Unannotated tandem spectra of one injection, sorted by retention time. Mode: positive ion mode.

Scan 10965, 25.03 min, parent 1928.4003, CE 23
strong (>30%): 202.0774
medium (5-30%): 150.4612 156.0218 172.2188 190.7045 228.9712 272.8107 283.0394 632.0950 706.3569

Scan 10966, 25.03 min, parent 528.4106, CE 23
strong (>30%): 202.0781
medium (5-30%): 75.4826 80.4672 85.1986 102.5994 126.6878 149.0646 278.5101 479.9438

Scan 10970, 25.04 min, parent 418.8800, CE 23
strong (>30%): 202.0778
medium (5-30%): 52.9194 77.9685 148.1308 269.7798 353.8178 413.3476

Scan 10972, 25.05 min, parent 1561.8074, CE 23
strong (>30%): 202.0781
medium (5-30%): 203.0826 271.4308 468.1129 929.6251

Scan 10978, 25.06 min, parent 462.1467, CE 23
strong (>30%): 202.0782
medium (5-30%): 57.0154 149.0910 203.0822 334.8336

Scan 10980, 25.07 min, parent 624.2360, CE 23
strong (>30%): 82.0970 200.0208 221.9923 228.9641 365.6972 469.7794

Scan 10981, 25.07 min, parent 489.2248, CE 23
strong (>30%): 489.2239
medium (5-30%): 228.9669 418.9958
weak (<5%): 75.9744 197.0614

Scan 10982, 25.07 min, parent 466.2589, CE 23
strong (>30%): 88.9781 220.0923 357.3822 369.7902

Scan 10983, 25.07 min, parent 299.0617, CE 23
strong (>30%): 160.9443 161.0829 203.0703 225.1272 228.9601 299.0628

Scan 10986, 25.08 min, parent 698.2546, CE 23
strong (>30%): 228.9679 239.0949 241.2139 338.2620 369.1207 442.1987 514.2127 522.6251 638.2483 673.8516

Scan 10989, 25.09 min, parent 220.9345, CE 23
strong (>30%): 90.9766
medium (5-30%): 104.9360 125.0194 151.1460 174.1572 203.1054

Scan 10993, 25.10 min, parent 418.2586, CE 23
strong (>30%): 53.0568 56.9025 64.9202 130.0125 143.9587

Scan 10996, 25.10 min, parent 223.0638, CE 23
strong (>30%): 223.0630
medium (5-30%): 87.8803 92.0862

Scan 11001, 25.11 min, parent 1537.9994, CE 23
strong (>30%): 169.1450 235.6813 331.7006 446.2222 586.8086 626.4874 999.0704 1215.7941

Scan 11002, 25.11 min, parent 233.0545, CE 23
strong (>30%): 233.0536
medium (5-30%): 51.0812 70.0085 77.9447 83.1133 94.9674 119.8749 173.8578

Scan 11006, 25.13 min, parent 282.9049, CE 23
strong (>30%): 71.3785 71.4856 79.6132 82.0243 85.7015 92.6086 98.7133 110.2905 155.7330 185.6687 228.9651

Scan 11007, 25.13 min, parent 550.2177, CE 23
strong (>30%): 63.0261 71.0601 202.0893 228.9712 514.2620

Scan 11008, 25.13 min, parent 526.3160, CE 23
strong (>30%): 134.8331 202.0892 247.9363 298.9115

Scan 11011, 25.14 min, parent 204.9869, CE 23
strong (>30%): 204.9866
medium (5-30%): 65.0821 88.9783 192.9109 202.0892

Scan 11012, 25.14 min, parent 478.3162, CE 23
strong (>30%): 87.9002 134.8358 228.9642 314.8780 353.9662

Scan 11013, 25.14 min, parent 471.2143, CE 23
strong (>30%): 471.2144
medium (5-30%): 107.1427 123.1159 149.8784 202.0894 228.9726 386.6513

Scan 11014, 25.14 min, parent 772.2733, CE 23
strong (>30%): 80.9480 93.9195 124.9778 131.1024 202.0890 228.9624 279.1427 295.1033 344.2134 436.2010 436.2422 590.7512

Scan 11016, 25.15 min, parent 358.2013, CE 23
strong (>30%): 62.8977 114.0111 147.8613 228.9716 358.1989

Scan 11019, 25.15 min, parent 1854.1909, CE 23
strong (>30%): 178.2354 202.0891 228.9696 290.5361 292.3417 570.1957 605.7461 624.3227 685.4026 1409.9114 1593.3866

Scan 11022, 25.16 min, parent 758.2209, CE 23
strong (>30%): 281.0510 299.0615 355.0699 359.0285 415.0357 429.0881 503.1068
medium (5-30%): 80.9478 117.0675 149.0450 167.0556 175.8129 202.0892 221.0846 225.0437 239.0953 295.1028 299.0816 341.0178 758.2234
weak (<5%): 117.1164

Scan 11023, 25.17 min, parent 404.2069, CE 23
strong (>30%): 53.6359 56.4171 78.5736 78.7554 84.8560 85.6455 88.2471 114.2132 117.5698 130.5859 166.1322 201.5557 202.0893 203.5251 213.3742 218.5562 230.4274

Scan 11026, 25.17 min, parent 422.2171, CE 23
strong (>30%): 103.8752 202.0892 204.0052 228.9635 241.0492 363.9849

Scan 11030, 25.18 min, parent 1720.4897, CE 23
strong (>30%): 191.0852 202.0659 202.0891 228.9578 228.9732
medium (5-30%): 235.1041 342.1847 521.0508 996.8240 1210.7728

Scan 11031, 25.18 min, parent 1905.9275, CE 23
strong (>30%): 228.9657
medium (5-30%): 161.1319 202.0890 341.0275 1308.6692 1429.1752

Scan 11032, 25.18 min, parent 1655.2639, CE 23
strong (>30%): 153.5389 224.3427 294.1602 316.8872 364.2787 374.4319 388.6568 398.1845 462.9100

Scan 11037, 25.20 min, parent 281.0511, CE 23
strong (>30%): 77.0891 173.0395 228.9691 281.0510

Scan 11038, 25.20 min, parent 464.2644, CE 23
strong (>30%): 65.9147 88.9782 172.9742 228.9664 307.9217

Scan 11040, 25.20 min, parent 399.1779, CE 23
strong (>30%): 399.1777
weak (<5%): 187.8587 200.9872 228.9636 231.1674

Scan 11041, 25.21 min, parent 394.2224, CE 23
strong (>30%): 145.0560 163.9110 197.0776 223.0423 228.9635

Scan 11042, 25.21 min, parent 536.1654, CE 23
strong (>30%): 228.9660
medium (5-30%): 88.9780 225.2576 271.7818 281.0507 299.0623 313.7006 369.2571 370.8832 383.7002

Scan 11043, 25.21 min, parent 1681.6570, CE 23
strong (>30%): 160.4929 175.4676 197.9172 207.7005 228.9625 255.4447 624.3300 816.6038 820.6376

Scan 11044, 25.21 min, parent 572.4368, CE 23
strong (>30%): 88.9783 142.1822 205.0536 240.1349 243.3007 354.8509 441.9532 447.9746 526.2253 527.2396

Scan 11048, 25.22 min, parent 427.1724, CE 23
strong (>30%): 427.1747
medium (5-30%): 147.8186 167.9433 400.8882

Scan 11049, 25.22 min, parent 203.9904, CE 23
strong (>30%): 203.9907
medium (5-30%): 55.8974 156.9490 162.0332 166.0757

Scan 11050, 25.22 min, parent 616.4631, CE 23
strong (>30%): 73.1072 272.7380 277.9084 463.0068 562.8683

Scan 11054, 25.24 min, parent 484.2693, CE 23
strong (>30%): 132.9615 228.9684 459.0437 484.2763
medium (5-30%): 72.8903 324.2750

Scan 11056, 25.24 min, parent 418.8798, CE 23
strong (>30%): 51.5037 56.3261 94.8658 112.6747 171.2254 175.5887 239.1817 257.6186 353.3560

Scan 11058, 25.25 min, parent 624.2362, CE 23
strong (>30%): 80.9658 212.1334 228.9684 233.7780 260.8666 304.7259 394.4441 405.8068 425.8829 431.6617 474.5212 483.3766 530.0167

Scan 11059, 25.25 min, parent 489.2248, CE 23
strong (>30%): 203.0849 489.2251
medium (5-30%): 95.9032 96.0122 202.0658 228.9642 228.9872 272.0359

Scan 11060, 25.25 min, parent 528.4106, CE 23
strong (>30%): 56.8959 64.0021 67.9642 70.0227 106.9966 160.1673 196.1147 206.8123 228.9681 244.1311

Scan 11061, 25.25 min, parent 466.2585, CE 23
strong (>30%): 74.9022 165.8911 202.0893 228.9687 332.2657 393.3456 397.2503 434.0684

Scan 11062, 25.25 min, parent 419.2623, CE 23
strong (>30%): 88.9782 239.0071 310.1879 363.1714

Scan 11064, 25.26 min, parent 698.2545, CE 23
strong (>30%): 119.0803 228.9623 354.7716 361.0263 369.1197 671.9459

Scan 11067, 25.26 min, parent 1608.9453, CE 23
strong (>30%): 172.6971 200.8349 227.4029 462.3297 536.6808 645.8544 678.8670

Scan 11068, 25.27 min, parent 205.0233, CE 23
strong (>30%): 205.0234
medium (5-30%): 88.9783 115.1167 202.0893

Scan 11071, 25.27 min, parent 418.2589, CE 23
strong (>30%): 54.9008 55.0346 56.0560 61.9566 63.8939 108.9401 228.9678 253.9529 267.8608 274.2951 339.1114

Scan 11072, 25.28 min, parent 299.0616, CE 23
strong (>30%): 61.9161 69.9485 112.0311 151.1757 225.1275 230.8177 262.7235

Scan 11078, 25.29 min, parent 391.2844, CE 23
strong (>30%): 83.0640 98.0181 176.2181 186.9026

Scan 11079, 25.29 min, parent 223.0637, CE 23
strong (>30%): 202.0779 223.0639
medium (5-30%): 50.9171 107.9478 138.1108 162.1907 203.0839

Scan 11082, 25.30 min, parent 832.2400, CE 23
strong (>30%): 202.0779 299.0618 355.0701
medium (5-30%): 107.9668 228.9596 239.0941 281.0512 402.8440 410.9829 429.0889 473.5551 674.0203

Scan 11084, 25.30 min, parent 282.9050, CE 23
strong (>30%): 202.0778 228.9688
medium (5-30%): 130.8687 155.8365 183.0548 185.7878 246.2991 276.9313

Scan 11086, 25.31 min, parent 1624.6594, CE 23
strong (>30%): 202.0781
medium (5-30%): 178.8120 185.4329 240.7722 464.0551 728.2260 758.5552

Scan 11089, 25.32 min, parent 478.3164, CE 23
strong (>30%): 202.0775
medium (5-30%): 132.1200 203.0857 329.2401 426.1613

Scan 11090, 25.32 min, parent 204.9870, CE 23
strong (>30%): 202.0780 204.9871
medium (5-30%): 54.9575 57.0242 74.9738 88.9783 188.2187

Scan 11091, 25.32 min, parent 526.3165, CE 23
strong (>30%): 202.0777
medium (5-30%): 228.9619 279.8141 280.3463 343.2887

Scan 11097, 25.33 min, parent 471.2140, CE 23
strong (>30%): 471.2147
medium (5-30%): 71.9717 124.9124 125.9188 159.8112 372.3417

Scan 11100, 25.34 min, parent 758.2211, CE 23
strong (>30%): 281.0504 299.0617 355.0699 359.0287 415.0363 429.0883 503.1064
medium (5-30%): 149.0450 167.0560 221.0852 225.0433 239.0956 295.1015 339.0926 341.0187 480.6646 758.2195
weak (<5%): 90.9914 278.3202 406.8681 455.7426 521.9017

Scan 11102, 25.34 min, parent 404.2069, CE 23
strong (>30%): 50.0286 50.0301 136.9700 228.9621 294.7567 375.8797

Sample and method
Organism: Homo sapiens
Mass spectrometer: Thermo Orbitrap Exploris 240
Preparation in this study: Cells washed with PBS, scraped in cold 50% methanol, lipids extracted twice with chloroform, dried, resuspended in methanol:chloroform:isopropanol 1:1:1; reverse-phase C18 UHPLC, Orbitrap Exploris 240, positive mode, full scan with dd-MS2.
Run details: material: cultured fibroblast cells; strain: HFF-hTERT fibroblasts; treatment: mock infection; time: 24 hours post infection
Project: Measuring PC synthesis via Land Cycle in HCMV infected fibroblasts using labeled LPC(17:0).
